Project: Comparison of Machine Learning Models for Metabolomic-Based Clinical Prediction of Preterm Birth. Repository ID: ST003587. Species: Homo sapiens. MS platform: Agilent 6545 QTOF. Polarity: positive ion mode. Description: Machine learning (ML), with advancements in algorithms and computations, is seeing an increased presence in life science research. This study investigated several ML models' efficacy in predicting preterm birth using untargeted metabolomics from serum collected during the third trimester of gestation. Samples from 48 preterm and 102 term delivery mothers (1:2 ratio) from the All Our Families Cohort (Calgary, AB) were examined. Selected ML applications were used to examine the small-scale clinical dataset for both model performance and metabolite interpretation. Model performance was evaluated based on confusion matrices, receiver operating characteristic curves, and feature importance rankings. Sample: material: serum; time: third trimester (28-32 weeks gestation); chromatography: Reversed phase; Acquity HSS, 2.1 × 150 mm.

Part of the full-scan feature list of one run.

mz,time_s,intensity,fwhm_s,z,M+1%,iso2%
110.009,45,2.3e4,3,1,10,10
151.036,45,5.0e3,4,1,20,12
147.113,46,7.7e3,2,1,6,-
140.068,46,5.1e3,3,-,-,-
175.120,48,1.5e4,4,1,6,-
90.977,49,1.9e4,4,-,-,-
219.083,49,1.2e4,3,1,6,-
197.101,49,8.6e3,3,1,6,-
191.077,49,5.9e3,3,1,7,-
158.964,49,2.0e4,4,1,1,-
294.939,49,8.8e3,3,-,-,-
838.836,49,6.2e3,2,1,9,-
226.952,49,1.6e5,3,1,1,1
430.913,49,2.5e4,3,1,3,1
362.926,49,2.1e4,3,1,4,-
498.900,49,1.6e4,2,1,4,-
566.888,49,1.2e4,2,1,5,-
634.875,49,1.1e4,2,1,5,-
702.862,49,1.1e4,2,1,7,-
770.849,49,8.0e3,2,1,7,-
296.066,50,9.1e3,4,-,-,-
280.093,50,2.5e5,3,1,5,1
348.080,50,4.0e4,3,1,5,1
537.195,50,3.6e4,2,1,11,2
216.923,51,1.6e4,2,-,-,-
218.920,51,4.5e3,2,-,-,-
184.095,53,4.8e3,2,-,-,-
104.108,54,2.9e5,5,1,3,-
136.048,55,2.2e4,3,-,-,-
146.118,55,7.1e3,8,1,7,-
115.037,56,7.5e4,4,1,2,-
203.053,56,3.1e4,9,-,-,-
118.123,57,3.4e4,7,1,4,-
113.108,57,5.1e3,3,-,-,-
202.181,57,6.5e5,5,1,11,1
192.160,57,9.1e4,4,1,6,-
160.134,57,2.2e4,5,1,7,-
158.155,58,1.4e5,6,1,6,-
174.149,58,5.4e3,6,1,11,-
173.092,58,5.7e3,7,-,-,-
140.069,59,2.6e4,9,1,4,-
229.155,59,1.6e4,5,1,8,-
162.113,59,2.0e5,9,1,4,-
118.086,60,9.5e4,9,-,-,-
114.067,60,7.2e4,12,1,3,-
258.110,60,8.8e4,7,-,-,-
138.055,60,7.4e3,9,1,7,-
132.077,60,4.1e4,9,1,3,-
199.119,61,8.1e3,8,1,8,-
215.070,61,7.4e3,9,1,6,7
144.102,61,6.9e3,9,-,-,-
130.086,61,5.3e3,8,-,-,-
186.088,61,4.6e3,7,-,-,-
189.074,62,1.6e5,8,1,4,1
116.071,64,4.5e4,10,1,4,-
132.102,64,1.3e4,8,1,6,-
259.026,69,6.7e3,8,1,6,-
112.028,71,5.6e4,7,-,-,-
269.054,73,4.7e3,5,1,9,-
177.007,74,9.6e3,5,1,4,-
140.068,74,4.5e3,4,-,-,-
189.074,75,1.8e5,2,1,4,-
135.003,75,6.0e3,9,-,-,-
118.086,75,2.3e5,4,1,4,-
72.081,76,2.3e4,4,1,3,-
262.128,76,1.1e4,3,1,9,-
186.087,76,6.8e3,3,1,7,-
174.149,76,4.8e3,5,1,8,-
202.181,76,7.1e5,4,1,11,-
182.082,76,2.1e5,3,1,6,-
169.036,76,9.7e4,3,1,4,-
150.058,76,7.4e4,3,1,4,3
137.046,76,5.4e4,3,1,4,2
192.160,76,5.3e4,3,1,6,-
280.139,76,2.7e4,3,1,8,3
130.086,76,2.1e4,3,1,4,-
133.032,76,1.4e4,3,1,5,4
199.118,76,7.1e3,3,1,13,9
216.159,76,5.9e3,5,1,14,-
147.044,76,5.3e3,3,1,9,-
158.154,76,4.0e5,4,1,7,-
121.051,76,2.1e5,4,1,4,-
136.076,76,4.5e4,3,1,7,-
165.054,76,2.9e4,3,1,7,-
215.016,76,1.8e4,4,1,5,-
130.050,76,1.8e4,3,1,6,-
102.127,76,1.5e4,3,1,6,-
123.044,76,1.4e4,3,1,7,-
173.091,76,1.1e4,5,-,-,-
229.155,76,7.8e3,6,1,9,-
119.049,76,7.3e3,3,1,9,-
91.054,76,4.4e3,3,-,-,-
129.052,77,3.7e4,7,-,-,-
291.104,77,5.6e3,4,1,9,-
124.076,77,5.1e3,4,-,-,-
294.154,78,7.0e3,6,-,-,-
187.057,79,6.9e3,7,1,6,-
159.028,79,4.4e3,8,-,-,-
112.028,81,1.7e4,15,-,-,-
86.097,83,5.6e4,7,1,7,-
132.103,84,4.8e5,7,1,5,-
156.139,85,1.2e4,9,-,-,-
171.063,85,9.4e4,13,1,3,-
158.964,88,5.1e3,13,-,-,-
157.048,88,1.2e4,5,1,6,-
133.033,89,4.4e3,5,-,-,-
173.079,91,3.1e4,9,-,-,-
294.155,92,1.1e4,10,-,-,-
276.144,93,4.6e3,9,-,-,-
86.097,93,1.1e5,6,1,5,-
132.103,94,1.1e6,6,1,6,-
108.042,96,5.0e3,7,-,-,-
261.095,96,8.8e3,6,-,-,-
203.008,98,1.3e4,5,1,4,-
212.090,98,1.2e4,5,1,8,-
175.048,99,1.3e4,5,1,6,-
245.100,100,3.2e4,12,1,6,-
229.155,101,4.9e3,7,1,15,-
113.963,103,5.3e3,271,-,-,-
116.070,103,6.2e3,6,1,6,-
185.079,103,4.7e3,6,-,-,-
172.097,104,7.8e3,4,-,-,-
228.084,105,6.0e3,6,1,8,-
215.053,105,1.1e4,5,-,-,-
149.019,106,1.0e4,5,1,5,-
155.068,106,9.9e3,6,1,5,-
154.047,107,1.1e4,6,1,5,-
203.139,110,2.4e4,6,1,6,-
173.079,111,7.8e5,7,1,5,-
151.096,111,5.5e3,7,1,6,-
235.049,111,8.1e3,7,1,8,-
143.068,114,4.7e3,6,-,-,-
118.086,115,6.9e3,12,-,-,-
191.030,119,2.0e4,6,1,5,-
169.048,119,1.3e5,6,1,4,-
185.079,119,3.1e4,7,1,5,-
140.069,119,2.3e4,9,1,4,-
167.032,119,1.9e4,7,1,6,-
189.014,119,4.5e3,7,-,-,-
289.089,119,9.7e3,5,1,10,4
212.090,121,1.5e4,6,1,7,-
100.112,124,1.1e4,5,1,6,-
245.099,125,2.0e4,8,1,7,1
161.019,133,9.9e3,7,1,5,-
189.103,133,4.2e4,7,1,9,-
267.134,134,5.3e3,7,1,15,-
171.063,136,7.8e3,7,1,6,-
143.068,139,8.1e3,6,-,-,-
186.113,142,1.5e5,5,1,5,1
245.100,145,3.7e4,9,1,6,2
157.084,147,7.8e3,6,-,-,-
194.079,148,3.4e4,17,1,6,-
138.092,148,2.8e4,7,1,6,-
163.034,148,4.4e3,5,-,-,-
187.094,149,1.1e4,7,1,7,-
305.147,151,7.9e3,34,-,-,-
323.157,152,7.8e3,7,1,12,-
107.049,153,5.2e3,7,1,9,-
166.087,153,1.2e6,7,1,9,-
120.081,153,6.5e5,7,1,7,-
131.049,153,5.4e3,7,1,10,-
185.079,153,4.9e3,12,1,8,-
103.055,154,5.7e4,7,1,6,-
122.058,159,3.4e4,6,1,4,-
100.076,159,6.8e4,6,1,4,-
203.053,159,7.0e3,7,1,6,-
213.073,161,2.5e4,9,1,6,-
155.087,161,5.2e3,7,-,-,-
132.102,162,1.9e4,8,-,-,-
154.085,162,1.2e5,7,-,-,-
183.064,167,1.2e5,5,1,4,-
205.045,167,7.2e3,5,1,6,-
168.063,169,1.0e4,5,1,6,-
246.144,170,5.2e3,4,-,-,-
201.110,171,1.0e5,5,1,5,1
202.144,171,6.6e3,5,1,10,-
201.074,173,7.3e3,4,1,6,-
100.076,173,4.9e3,5,-,-,-
229.070,173,8.2e3,5,-,-,-
89.507,173,6.9e3,253,-,-,-
211.094,173,6.8e3,5,-,-,-
184.170,177,1.4e4,5,1,9,-
157.084,177,1.4e5,5,1,4,-
217.106,178,9.9e5,4,1,8,1
195.123,178,1.5e4,4,1,7,-
239.139,179,4.1e4,8,1,9,1
228.121,180,9.0e3,4,1,9,-
211.094,181,8.9e3,8,-,-,-
187.095,181,3.5e4,4,1,5,-
185.043,181,1.3e4,4,1,4,-
232.154,183,4.9e3,4,1,11,-
268.115,184,5.1e3,4,1,12,-
170.118,185,7.5e3,3,-,-,-
171.100,185,2.9e4,3,1,6,-
181.072,185,2.8e4,3,1,11,6
185.079,185,1.1e4,3,1,7,-
431.226,185,9.1e3,3,1,18,-
301.125,186,1.3e4,3,1,9,-
201.111,188,2.7e5,4,1,6,-
197.079,188,7.6e3,5,1,8,-
